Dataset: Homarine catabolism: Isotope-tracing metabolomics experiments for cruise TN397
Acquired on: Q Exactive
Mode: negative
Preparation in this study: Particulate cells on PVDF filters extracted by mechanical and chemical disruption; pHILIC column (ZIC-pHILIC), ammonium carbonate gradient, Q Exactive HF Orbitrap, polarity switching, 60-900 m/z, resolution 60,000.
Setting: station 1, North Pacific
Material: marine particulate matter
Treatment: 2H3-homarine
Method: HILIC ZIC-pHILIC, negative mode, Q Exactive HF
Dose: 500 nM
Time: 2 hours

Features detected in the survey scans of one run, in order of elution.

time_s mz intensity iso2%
541 133.015 6.8e4 -
541 259.936 6.4e4 -
541 211.931 3.7e4 -
542 196.064 1.9e5 -
542 286.912 1.4e5 -
542 332.916 6.2e4 -
542 156.056 4.0e4 -
543 134.864 5.6e4 -
543 188.015 5.2e4 -
544 179.057 9.1e4 -
544 164.046 6.0e4 -
544 94.040 5.7e4 -
544 256.236 4.3e4 -
544 151.050 4.3e4 -
544 178.061 4.1e4 -
544 135.894 4.0e4 -
545 135.067 1.2e5 -
545 172.028 9.5e4 -
545 133.040 7.7e4 -
545 104.024 6.8e4 -
545 208.110 5.2e4 -
545 174.025 4.9e4 -
545 191.057 4.5e4 -
545 211.912 3.9e4 -
546 247.061 6.5e4 -
547 122.035 2.3e5 -
548 76.987 1.6e5 -
549 76.003 6.9e4 -
549 96.921 6.8e4 -
549 174.078 4.5e4 -
550 471.943 5.1e4 -
554 84.027 3.7e4 -
556 213.073 4.0e4 -
557 61.001 2.0e5 -
559 150.066 1.1e5 -
562 124.051 1.7e5 -
562 133.059 3.7e4 -
565 80.974 4.5e4 -
566 96.921 7.2e4 -
566 460.992 4.0e4 -
